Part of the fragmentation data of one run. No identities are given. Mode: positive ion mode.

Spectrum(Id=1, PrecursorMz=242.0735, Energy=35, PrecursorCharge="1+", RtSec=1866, masses=np.array([201.077,223.932,200.160,203.984,213.154,196.095,206.175,202.070,198.019,147.924,85.025,81.115,176.089,168.146,126.994,164.044,171.987,145.147,173.043,153.047,109.120,185.170,156.904,125.029,183.134,152.016,219.024,168.954]), heights=np.array([1.000,0.950,0.720,0.682,0.403,0.357,0.319,0.296,0.228,0.177,0.143,0.131,0.116,0.112,0.109,0.106,0.100,0.099,0.098,0.095,0.094,0.092,0.092,0.090,0.087,0.083,0.075,0.074]))

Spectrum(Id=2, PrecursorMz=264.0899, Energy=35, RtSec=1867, masses=np.array([248.979,222.930,218.012,246.068,235.918,190.078,247.129,251.057,251.963,249.865,236.977,183.904,260.094,179.041,222.223,255.173,199.997,243.025,233.254,180.168,197.854]), heights=np.array([1.000,0.166,0.107,0.086,0.069,0.061,0.040,0.028,0.023,0.021,0.019,0.018,0.016,0.015,0.014,0.014,0.012,0.012,0.011,0.010,0.010]))

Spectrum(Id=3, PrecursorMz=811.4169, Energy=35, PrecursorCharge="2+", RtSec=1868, masses=np.array([736.604,680.540,679.798,1164.554,737.542,722.671,1165.558,787.861,666.014,1065.478,788.475,793.567,1221.661,727.746,801.740,789.151,1222.606,994.509,666.876,1166.583,1066.548,728.693,794.478,308.180,681.503,538.297,723.504,792.750]), heights=np.array([1.000,0.285,0.272,0.159,0.153,0.123,0.113,0.110,0.110,0.087,0.074,0.069,0.063,0.053,0.052,0.039,0.036,0.031,0.030,0.028,0.028,0.024,0.022,0.021,0.020,0.020,0.019,0.016]))

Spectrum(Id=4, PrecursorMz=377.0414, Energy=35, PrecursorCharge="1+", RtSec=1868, masses=np.array([308.956,308.012]), heights=np.array([1.000,0.314]))

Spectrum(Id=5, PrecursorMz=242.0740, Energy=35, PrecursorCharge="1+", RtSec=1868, masses=np.array([224.200,224.944,201.058,229.911,203.941,218.926,205.855,196.199,168.176,185.158,200.156,222.024,169.213,154.176,184.203,214.099,177.225,234.288,227.231,97.088,207.987,186.930,127.021,208.874,197.209,198.093,143.944,215.963]), heights=np.array([1.000,0.637,0.557,0.536,0.396,0.339,0.312,0.307,0.287,0.192,0.162,0.138,0.114,0.101,0.100,0.092,0.092,0.083,0.081,0.070,0.070,0.064,0.058,0.055,0.055,0.053,0.052,0.050]))

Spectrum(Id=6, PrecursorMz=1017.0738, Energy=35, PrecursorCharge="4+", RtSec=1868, masses=np.array([1049.911,1236.094,984.451,1226.375,1235.422,1000.113,732.816,1201.472,1227.221,1127.791,1156.719,905.859,1383.286,865.027,1189.937,1392.874,825.230,1336.489,1236.893,1133.690,603.062,1395.961,556.345,1227.923,1327.277,853.573,1033.680,951.622]), heights=np.array([1.000,0.836,0.694,0.684,0.565,0.530,0.406,0.392,0.378,0.360,0.352,0.350,0.324,0.322,0.289,0.272,0.251,0.235,0.235,0.234,0.234,0.220,0.199,0.198,0.187,0.181,0.177,0.175]))

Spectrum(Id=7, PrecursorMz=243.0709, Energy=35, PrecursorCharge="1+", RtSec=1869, masses=np.array([225.116,201.865,215.240,198.107,186.953,233.807,214.114,222.144,228.142,200.104,213.256,156.923,219.207,197.141,158.122,199.069,226.007,169.159,196.066,131.109,185.889,234.930,155.139,193.018,145.021,227.190,95.128,147.142]), heights=np.array([1.000,0.955,0.315,0.266,0.266,0.231,0.227,0.220,0.210,0.206,0.205,0.199,0.196,0.156,0.153,0.152,0.139,0.134,0.134,0.131,0.127,0.123,0.077,0.074,0.074,0.064,0.061,0.060]))

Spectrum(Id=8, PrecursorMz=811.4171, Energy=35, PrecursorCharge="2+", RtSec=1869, masses=np.array([737.008,736.287,680.072,1164.538,665.986,788.585,681.084,1165.512,722.639,787.899,1065.414,801.791,793.218,793.996,994.441,1221.583,728.156,1222.552,666.987,723.631,737.915,1066.435,1166.645,308.362,995.426,538.307,1223.639,671.122]), heights=np.array([1.000,0.857,0.659,0.264,0.228,0.194,0.178,0.176,0.167,0.160,0.122,0.101,0.086,0.081,0.079,0.075,0.072,0.068,0.065,0.063,0.059,0.057,0.057,0.041,0.041,0.031,0.028,0.026]))

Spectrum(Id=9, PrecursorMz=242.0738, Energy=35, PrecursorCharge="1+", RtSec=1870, masses=np.array([224.163,201.052,220.931,203.998,226.287,185.115,214.133,210.044,199.045,206.036,199.992,197.921,107.090,102.063,229.817,168.058,218.926,157.975,180.012,194.040,216.081,182.225,166.031,208.164,181.058,149.901,171.012,183.132]), heights=np.array([1.000,0.399,0.331,0.301,0.240,0.234,0.223,0.167,0.161,0.152,0.117,0.116,0.112,0.085,0.084,0.079,0.069,0.068,0.065,0.064,0.061,0.059,0.043,0.040,0.036,0.033,0.033,0.032]))

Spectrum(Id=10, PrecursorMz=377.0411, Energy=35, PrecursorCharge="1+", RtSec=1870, masses=np.array([308.978,308.045]), heights=np.array([1.000,0.358]))

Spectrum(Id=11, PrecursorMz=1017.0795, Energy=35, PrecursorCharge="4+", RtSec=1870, masses=np.array([1226.393,1156.561,1283.512,993.533,1382.587,1033.673,1000.093,866.078,521.365,1224.052,961.472,864.450,1169.154,715.527,913.726,878.352,642.693,685.149,1099.390,854.673,596.467,1002.807,774.403,1373.387,1095.456,1164.894,1326.680,723.274]), heights=np.array([1.000,0.643,0.611,0.550,0.422,0.388,0.378,0.377,0.369,0.296,0.294,0.280,0.275,0.274,0.270,0.255,0.212,0.211,0.211,0.197,0.196,0.186,0.178,0.170,0.168,0.156,0.154,0.147]))

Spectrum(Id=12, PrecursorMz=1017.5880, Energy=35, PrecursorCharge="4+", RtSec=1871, masses=np.array([1235.975,1157.237,1156.529,1033.997,1327.402,1099.118,1283.651,1127.783,1000.511,1236.928,951.134,1170.383,1001.120,1282.789,985.112,1383.212,1188.979,1224.443,1226.663,897.340,1169.160,1128.870,975.546,1100.306,877.896,732.935,1083.729,690.578]), heights=np.array([1.000,0.869,0.772,0.762,0.555,0.410,0.373,0.345,0.322,0.317,0.301,0.287,0.261,0.258,0.251,0.244,0.224,0.218,0.206,0.203,0.188,0.180,0.178,0.171,0.166,0.161,0.157,0.156]))

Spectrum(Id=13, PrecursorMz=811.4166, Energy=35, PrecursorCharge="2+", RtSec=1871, masses=np.array([736.589,680.530,679.793,737.504,1164.551,788.133,722.609,1165.590,666.019,801.721,793.210,1221.548,1065.483,1222.542,1066.556,794.144,994.376,1166.544,727.671,789.193,456.221,308.156,723.600,681.453,666.819,728.523,555.243,995.556]), heights=np.array([1.000,0.303,0.295,0.179,0.176,0.169,0.129,0.115,0.113,0.089,0.087,0.071,0.062,0.058,0.053,0.040,0.038,0.035,0.032,0.030,0.027,0.027,0.026,0.024,0.022,0.020,0.017,0.017]))

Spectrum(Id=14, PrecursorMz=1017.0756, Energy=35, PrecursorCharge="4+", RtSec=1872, masses=np.array([1156.504,1128.096,1236.354,1226.495,999.812,869.378,751.860,1235.367,1281.833,1227.303,824.455,951.545,677.124,733.551,925.540,784.400,1292.358,1282.564,1356.472,780.084,1327.048,1000.711,1199.910,1034.756,835.499,834.637,606.149,906.354]), heights=np.array([1.000,0.968,0.868,0.746,0.704,0.684,0.650,0.644,0.613,0.545,0.544,0.538,0.503,0.494,0.479,0.472,0.453,0.419,0.354,0.353,0.347,0.343,0.331,0.314,0.292,0.279,0.274,0.258]))

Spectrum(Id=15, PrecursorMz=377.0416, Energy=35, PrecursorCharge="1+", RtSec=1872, masses=np.array([309.013,308.122]), heights=np.array([1.000,0.404]))

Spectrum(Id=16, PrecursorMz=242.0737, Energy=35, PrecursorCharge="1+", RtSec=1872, masses=np.array([200.913,224.189,181.844,214.204,203.984,158.115,168.159,196.156,198.211,171.089,88.005,206.016,169.799,155.078,185.151,171.957,219.012,186.220,205.060,97.098,125.030,128.057,207.045,124.045,215.884,167.164,183.189,229.788]), heights=np.array([1.000,0.993,0.783,0.446,0.380,0.371,0.360,0.276,0.260,0.234,0.231,0.229,0.220,0.177,0.137,0.101,0.099,0.084,0.081,0.076,0.064,0.061,0.058,0.058,0.055,0.042,0.038,0.035]))

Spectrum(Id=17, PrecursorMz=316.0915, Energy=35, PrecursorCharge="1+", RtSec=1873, masses=np.array([298.256,275.093,260.946,301.361,270.104,288.154,279.126,131.982,241.201,292.953,273.994,262.934,291.954,299.323,271.750,228.922,273.111,148.074,300.163,276.975,132.825,280.152,151.040,306.722,228.125,142.976,289.178,285.792]), heights=np.array([1.000,0.892,0.625,0.526,0.447,0.395,0.350,0.259,0.257,0.252,0.229,0.221,0.199,0.194,0.162,0.154,0.144,0.138,0.126,0.119,0.111,0.100,0.094,0.090,0.090,0.084,0.079,0.077]))

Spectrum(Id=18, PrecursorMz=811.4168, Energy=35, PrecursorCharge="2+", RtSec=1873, masses=np.array([737.011,736.311,680.089,1164.574,723.043,788.411,1165.596,681.032,801.687,1065.460,793.227,722.391,1221.593,666.577,787.797,665.872,737.912,794.002,1222.537,994.490,1066.490,1166.586,727.719,789.231,995.503,308.140,780.399,1223.537]), heights=np.array([1.000,0.845,0.793,0.242,0.180,0.179,0.155,0.148,0.146,0.145,0.126,0.123,0.115,0.108,0.107,0.098,0.088,0.075,0.073,0.072,0.067,0.058,0.055,0.044,0.040,0.037,0.034,0.033]))

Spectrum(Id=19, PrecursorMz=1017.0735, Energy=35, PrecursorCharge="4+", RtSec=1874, masses=np.array([1226.548,1235.779,1283.151,1156.437,877.621,1200.073,995.105,1392.537,1335.574,1129.051,578.258,914.392,798.775,1098.920,728.869,976.122,1082.375,697.595,483.074,1000.290,556.398,934.850,698.520,897.047,1001.450,887.298,1896.355,1074.406]), heights=np.array([1.000,0.504,0.428,0.332,0.318,0.274,0.200,0.198,0.160,0.150,0.141,0.132,0.131,0.126,0.125,0.115,0.113,0.109,0.108,0.105,0.100,0.100,0.096,0.090,0.089,0.088,0.086,0.086]))

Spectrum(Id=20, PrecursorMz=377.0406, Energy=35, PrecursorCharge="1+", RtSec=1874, masses=np.array([308.985,308.028]), heights=np.array([1.000,0.355]))

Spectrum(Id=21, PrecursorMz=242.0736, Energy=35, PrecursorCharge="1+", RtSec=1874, masses=np.array([224.191,204.043,200.913,205.204,172.111,109.142,176.031,71.092,159.125,208.226,206.047,233.854,207.089,214.258,196.139,199.210,137.126,107.022,226.821,212.203,220.916,96.866,122.129,99.071,169.186,233.184,157.961,140.141]), heights=np.array([1.000,0.730,0.625,0.517,0.400,0.388,0.283,0.276,0.248,0.234,0.220,0.205,0.203,0.183,0.182,0.157,0.111,0.104,0.097,0.076,0.069,0.057,0.056,0.054,0.045,0.045,0.039,0.037]))

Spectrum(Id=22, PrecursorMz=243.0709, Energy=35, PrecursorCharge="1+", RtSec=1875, masses=np.array([202.086,235.034,225.145,199.102,222.089,77.018,219.780,145.105,210.843,171.094,215.957,234.208,161.171,209.181,186.959,200.191,222.799,144.150,207.985,81.082,137.183,172.037,217.167,86.067,154.994,153.062,116.102]), heights=np.array([1.000,0.559,0.355,0.137,0.096,0.082,0.076,0.068,0.067,0.047,0.043,0.039,0.037,0.034,0.028,0.028,0.026,0.020,0.017,0.016,0.014,0.014,0.014,0.013,0.013,0.012,0.010]))

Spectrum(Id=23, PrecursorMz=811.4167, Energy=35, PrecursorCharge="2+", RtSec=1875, masses=np.array([737.069,736.337,680.499,679.833,788.201,1164.545,666.123,1165.634,722.973,802.047,1221.657,1065.517,722.319,789.156,793.133,1066.569,794.171,1222.611,308.179,667.082,994.427,727.687,1166.569,728.606,456.226,995.437,681.406,421.165]), heights=np.array([1.000,0.757,0.389,0.386,0.283,0.269,0.173,0.163,0.136,0.107,0.096,0.089,0.089,0.073,0.070,0.059,0.057,0.051,0.049,0.048,0.047,0.045,0.042,0.041,0.037,0.034,0.029,0.027]))

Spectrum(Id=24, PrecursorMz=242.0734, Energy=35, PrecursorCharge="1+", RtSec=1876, masses=np.array([224.174,233.175,227.035,214.114,198.771,200.112,200.999,169.082,205.965,183.111,225.121,196.158,166.113,204.200,156.077,126.057,203.115,87.864,213.260,176.869,158.150,237.781,177.980]), heights=np.array([1.000,0.374,0.355,0.313,0.281,0.244,0.229,0.157,0.156,0.155,0.154,0.138,0.128,0.106,0.080,0.065,0.062,0.058,0.032,0.030,0.025,0.025,0.018]))

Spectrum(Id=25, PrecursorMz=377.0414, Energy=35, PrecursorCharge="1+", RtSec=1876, masses=np.array([308.940,308.062]), heights=np.array([1.000,0.410]))

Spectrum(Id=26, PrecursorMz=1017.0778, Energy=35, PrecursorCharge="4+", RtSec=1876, masses=np.array([1226.137,1236.107,1227.768,1188.987,1128.717,1200.614,1156.606,1217.881,1000.452,878.001,1160.453,1083.390,1335.831,950.708,1199.673,1033.771,1384.039,1235.356,742.019,975.718,900.888,465.470,1170.270,1283.692,818.442,789.830,1050.015,908.364]), heights=np.array([1.000,0.801,0.682,0.662,0.620,0.610,0.601,0.584,0.557,0.546,0.521,0.507,0.470,0.419,0.400,0.387,0.380,0.371,0.361,0.351,0.307,0.300,0.290,0.268,0.264,0.258,0.256,0.248]))

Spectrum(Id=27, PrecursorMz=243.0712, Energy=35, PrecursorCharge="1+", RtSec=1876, masses=np.array([225.041,202.018,212.909,200.107,215.026,128.100,230.904,159.017,181.211,201.104,183.101,147.063,206.942,179.096,206.127,115.887,179.879,199.121,145.164,129.087,209.066,226.171,238.121,168.814,220.011,96.904,202.955,163.205]), heights=np.array([1.000,0.817,0.405,0.286,0.253,0.186,0.182,0.172,0.172,0.169,0.156,0.152,0.150,0.131,0.113,0.111,0.108,0.094,0.087,0.078,0.075,0.073,0.068,0.061,0.060,0.060,0.054,0.051]))

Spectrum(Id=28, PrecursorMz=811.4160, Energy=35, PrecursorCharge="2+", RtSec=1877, masses=np.array([736.593,680.099,737.475,788.191,1164.569,1165.604,723.027,801.683,681.118,793.238,1065.464,666.516,1221.661,665.833,789.115,1222.586,722.366,1066.532,1166.597,727.623,308.164,994.487,995.523,538.354,794.526,793.920,555.371,1223.721]), heights=np.array([1.000,0.547,0.183,0.173,0.170,0.101,0.100,0.096,0.094,0.083,0.080,0.074,0.072,0.071,0.052,0.049,0.048,0.047,0.044,0.043,0.038,0.031,0.030,0.025,0.025,0.023,0.018,0.018]))

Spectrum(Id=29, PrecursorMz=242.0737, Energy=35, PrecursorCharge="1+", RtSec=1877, masses=np.array([201.099,221.169,219.272,224.246,199.824,221.906,234.285,197.196,204.079,233.209,214.114,198.104,195.915,170.034,225.216,123.161,235.076,206.019,213.202,170.959,227.085,156.173,178.206,201.998,121.126,222.827,210.987,193.876]), heights=np.array([1.000,0.559,0.409,0.375,0.326,0.304,0.276,0.260,0.205,0.189,0.186,0.139,0.125,0.124,0.113,0.110,0.110,0.098,0.093,0.086,0.081,0.074,0.057,0.056,0.055,0.053,0.048,0.046]))

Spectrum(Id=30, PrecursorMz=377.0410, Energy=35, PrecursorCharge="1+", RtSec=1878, masses=np.array([308.993,307.998]), heights=np.array([1.000,0.322]))

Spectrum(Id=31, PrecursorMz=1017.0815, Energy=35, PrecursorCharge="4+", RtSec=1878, masses=np.array([980.941,1156.483,1226.549,1235.519,1050.194,877.580,1189.509,966.321,578.207,556.296,864.859,1000.012,1218.298,1224.422,841.619,1327.109,1227.332,507.151,1335.095,1083.545,724.410,1160.217,1236.146,1396.783,975.024,881.033,616.645,1200.336]), heights=np.array([1.000,0.649,0.648,0.572,0.495,0.420,0.366,0.301,0.284,0.273,0.250,0.245,0.244,0.242,0.233,0.232,0.227,0.225,0.222,0.214,0.202,0.193,0.180,0.179,0.177,0.174,0.172,0.165]))

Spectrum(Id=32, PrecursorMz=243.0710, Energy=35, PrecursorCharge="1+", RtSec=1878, masses=np.array([202.111,225.193,227.876,173.029,169.084,197.083,241.161,199.050,213.947,212.017,101.923,133.089,170.978,183.120,147.088,226.157,145.097,129.148,120.869,215.108,83.108,175.041,189.098,199.991,73.919,196.239,135.143,83.906]), heights=np.array([1.000,0.885,0.375,0.227,0.214,0.161,0.140,0.136,0.134,0.133,0.111,0.106,0.106,0.095,0.082,0.072,0.071,0.068,0.064,0.062,0.060,0.057,0.048,0.048,0.047,0.036,0.036,0.031]))

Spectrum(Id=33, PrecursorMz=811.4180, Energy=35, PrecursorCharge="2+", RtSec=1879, masses=np.array([680.104,736.306,736.915,1164.526,737.557,722.673,788.586,787.890,681.048,665.849,1165.609,1065.502,666.586,1221.621,793.140,801.996,1222.647,793.950,994.510,727.702,1066.627,801.375,728.406,456.237,308.231,1166.688,626.367,723.528]), heights=np.array([1.000,0.984,0.856,0.338,0.297,0.220,0.212,0.170,0.147,0.141,0.140,0.128,0.124,0.120,0.110,0.096,0.093,0.085,0.072,0.070,0.058,0.056,0.042,0.041,0.040,0.039,0.033,0.032]))

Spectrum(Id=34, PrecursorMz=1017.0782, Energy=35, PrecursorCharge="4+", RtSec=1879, masses=np.array([1235.397,980.726,1156.621,1226.200,1226.838,1134.032,1099.503,1125.166,878.006,1236.330,834.774,966.914,1200.012,1096.494,998.366,1209.938,556.318,483.146,976.257,1283.483,1282.867,1000.182,1571.569,913.470,1201.058,1204.500,1335.113,1484.375]), heights=np.array([1.000,0.781,0.614,0.595,0.578,0.340,0.323,0.279,0.271,0.264,0.248,0.247,0.241,0.223,0.219,0.215,0.209,0.209,0.204,0.198,0.188,0.184,0.182,0.173,0.170,0.165,0.158,0.157]))

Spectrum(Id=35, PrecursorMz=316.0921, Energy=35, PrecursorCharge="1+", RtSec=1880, masses=np.array([298.198,297.314,270.002,302.157,272.210,275.044,279.155,261.117,300.048,273.142,287.906,132.136,308.179,274.041,232.039,292.720,299.174,199.073,283.860,300.853,304.251,305.869,207.171,245.726,253.319,280.188,145.170,151.113]), heights=np.array([1.000,0.958,0.441,0.355,0.333,0.313,0.309,0.293,0.231,0.224,0.210,0.177,0.176,0.159,0.155,0.151,0.119,0.116,0.108,0.107,0.106,0.099,0.096,0.094,0.093,0.084,0.082,0.081]))

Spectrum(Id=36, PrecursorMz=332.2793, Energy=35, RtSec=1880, masses=np.array([314.299,132.130,296.272,278.327,254.197,114.015]), heights=np.array([1.000,0.191,0.095,0.024,0.021,0.013]))

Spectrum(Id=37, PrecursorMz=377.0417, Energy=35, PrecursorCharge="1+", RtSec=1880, masses=np.array([308.990,307.972]), heights=np.array([1.000,0.328]))

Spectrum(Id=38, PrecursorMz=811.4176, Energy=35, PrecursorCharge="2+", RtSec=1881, masses=np.array([736.367,737.046,680.070,1164.456,722.663,788.505,1165.532,787.782,681.070,665.788,666.569,1065.432,793.163,1221.564,1222.558,728.034,994.373,802.049,1066.566,1166.614,737.960,794.070,456.183,439.159,723.548,308.170,995.409,801.349]), heights=np.array([1.000,0.858,0.776,0.257,0.208,0.200,0.189,0.173,0.154,0.140,0.121,0.118,0.114,0.084,0.078,0.077,0.063,0.057,0.057,0.056,0.050,0.049,0.039,0.039,0.037,0.033,0.031,0.027]))

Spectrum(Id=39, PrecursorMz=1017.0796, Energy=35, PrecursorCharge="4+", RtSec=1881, masses=np.array([1099.497,1000.171,897.809,1226.451,1156.122,1212.517,905.768,1235.335,1127.633,934.509,1033.590,1199.471,789.935,1054.231,900.659,396.338,1188.986,1128.335,1050.249,917.074,877.898,1217.762,859.862,907.782,1236.211,1227.357,913.845,1335.444]), heights=np.array([1.000,0.766,0.725,0.722,0.586,0.577,0.575,0.511,0.493,0.448,0.442,0.400,0.390,0.360,0.306,0.305,0.298,0.289,0.279,0.268,0.260,0.258,0.258,0.249,0.233,0.223,0.220,0.211]))

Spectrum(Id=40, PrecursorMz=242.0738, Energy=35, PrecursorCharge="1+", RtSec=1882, masses=np.array([200.951,220.988,224.252,198.025,199.811,219.031,203.943,205.246,210.113,185.932,195.983,138.168,177.846,135.129,214.206,226.228,170.072,157.180,141.021,165.097,181.148,223.250,182.981,184.197,224.862,120.095,152.066,111.084]), heights=np.array([1.000,0.595,0.527,0.384,0.369,0.344,0.319,0.256,0.253,0.228,0.217,0.197,0.192,0.184,0.165,0.146,0.141,0.141,0.134,0.113,0.097,0.094,0.090,0.067,0.057,0.055,0.055,0.040]))

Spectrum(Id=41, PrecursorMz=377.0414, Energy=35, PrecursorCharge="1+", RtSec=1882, masses=np.array([309.002,308.017]), heights=np.array([1.000,0.362]))

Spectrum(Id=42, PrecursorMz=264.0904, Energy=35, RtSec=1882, masses=np.array([248.996,246.238,235.927,222.908,218.050,189.910,183.990,181.095,251.068,249.876,242.260,200.076,180.114]), heights=np.array([1.000,0.058,0.050,0.048,0.028,0.025,0.022,0.021,0.018,0.014,0.013,0.012,0.011]))

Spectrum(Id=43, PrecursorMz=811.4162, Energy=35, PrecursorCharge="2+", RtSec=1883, masses=np.array([736.403,737.055,680.104,1164.578,722.638,787.844,788.541,1165.548,680.977,665.837,1065.460,793.209,666.500,1221.533,727.740,801.718,1222.566,794.156,1066.538,723.473,737.943,728.587,994.470,1166.573,308.156,456.325,995.521,1223.537]), heights=np.array([1.000,0.952,0.721,0.285,0.214,0.195,0.150,0.141,0.134,0.105,0.103,0.096,0.088,0.080,0.078,0.078,0.072,0.064,0.062,0.059,0.054,0.046,0.045,0.040,0.037,0.036,0.032,0.029]))

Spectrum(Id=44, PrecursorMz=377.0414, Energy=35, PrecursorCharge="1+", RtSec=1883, masses=np.array([309.001,308.032]), heights=np.array([1.000,0.376]))

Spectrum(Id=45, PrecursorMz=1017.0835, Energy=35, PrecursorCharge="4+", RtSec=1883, masses=np.array([1235.271,742.277,794.147,950.827,789.369,715.356,676.482,1156.716,1012.559,1310.318,1335.648,1128.205,1200.208,1383.112,976.110,1000.075,1327.674,907.170,1226.041,737.936,1229.881,834.090,685.043,913.117,1326.024,1483.730,384.873,447.992]), heights=np.array([1.000,0.498,0.346,0.342,0.310,0.271,0.257,0.246,0.246,0.245,0.239,0.232,0.224,0.214,0.211,0.209,0.202,0.199,0.196,0.195,0.184,0.183,0.179,0.166,0.164,0.160,0.148,0.147]))

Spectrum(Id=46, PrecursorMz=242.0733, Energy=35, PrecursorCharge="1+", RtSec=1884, masses=np.array([200.877,221.277,206.029,224.121,203.981,213.859,225.051,234.272,196.101,154.129,227.048,197.161,128.930,175.802,202.051,204.994,168.198,207.968,206.925,182.037,126.966,184.061,189.224,222.188,169.106,102.137,227.813,177.960]), heights=np.array([1.000,0.969,0.794,0.718,0.699,0.531,0.382,0.300,0.249,0.229,0.225,0.223,0.186,0.185,0.165,0.154,0.152,0.143,0.141,0.130,0.120,0.118,0.104,0.100,0.099,0.095,0.092,0.087]))

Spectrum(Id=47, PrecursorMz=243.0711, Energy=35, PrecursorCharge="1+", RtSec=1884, masses=np.array([202.010,224.938,235.287,215.059,233.814,177.844,133.125,207.097,221.109,228.070,197.066,212.218,213.066,171.183,231.058,189.034,163.100,220.035,198.945,200.173,215.868,217.222,185.115,209.025,203.212,156.985,145.061,173.022]), heights=np.array([1.000,0.480,0.390,0.234,0.151,0.091,0.088,0.080,0.073,0.069,0.068,0.068,0.066,0.052,0.051,0.042,0.041,0.039,0.038,0.036,0.033,0.031,0.029,0.028,0.028,0.027,0.027,0.026]))

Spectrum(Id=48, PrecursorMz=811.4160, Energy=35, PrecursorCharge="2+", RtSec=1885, masses=np.array([736.615,680.109,788.163,1164.568,737.537,666.114,1165.540,681.034,1221.552,722.359,1065.537,723.071,793.238,727.625,794.018,1066.502,1222.509,789.077,994.415,802.006,666.967,801.364,1166.609,308.230,439.039,728.598,456.219,792.316]), heights=np.array([1.000,0.457,0.168,0.156,0.142,0.117,0.094,0.092,0.070,0.070,0.063,0.057,0.056,0.050,0.042,0.042,0.041,0.039,0.036,0.035,0.032,0.031,0.027,0.025,0.022,0.019,0.017,0.017]))

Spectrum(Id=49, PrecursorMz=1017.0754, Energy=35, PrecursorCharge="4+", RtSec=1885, masses=np.array([1226.347,1199.659,723.376,1392.665,878.506,984.156,1157.293,676.508,1236.205,899.981,896.810,859.986,934.615,771.761,1156.000,716.551,1089.995,883.087,1383.491,953.933,789.854,880.226,1050.102,1000.535,1128.903,1128.260,1200.526,1310.451]), heights=np.array([1.000,0.714,0.596,0.469,0.463,0.426,0.342,0.330,0.328,0.325,0.292,0.288,0.285,0.283,0.263,0.260,0.248,0.248,0.237,0.231,0.212,0.209,0.209,0.203,0.203,0.194,0.193,0.191]))

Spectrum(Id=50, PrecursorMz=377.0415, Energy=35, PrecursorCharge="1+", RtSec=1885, masses=np.array([309.057,308.001]), heights=np.array([1.000,0.336]))

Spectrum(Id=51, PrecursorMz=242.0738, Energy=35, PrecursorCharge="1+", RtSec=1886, masses=np.array([200.897,205.966,234.077,227.158,204.111,157.191,196.012,184.008,168.119,208.125,183.059,228.835,159.185,171.082,227.774,185.223,103.134,80.113,150.805,209.977,153.946,201.936,233.205,102.096,152.855,219.043,121.125,143.150]), heights=np.array([1.000,0.864,0.699,0.532,0.519,0.442,0.303,0.300,0.284,0.276,0.259,0.202,0.192,0.181,0.177,0.174,0.148,0.134,0.122,0.119,0.116,0.108,0.102,0.100,0.090,0.077,0.072,0.069]))

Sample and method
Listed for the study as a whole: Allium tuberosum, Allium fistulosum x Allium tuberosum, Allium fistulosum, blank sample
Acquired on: LTQ-FT (Thermo Fisher Scientific)
This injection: tissue: leaf; cultivar: Nissatonegi; organism: Allium fistulosum
Project: Comaparaive metabolite analysis of three Allium species
Accession: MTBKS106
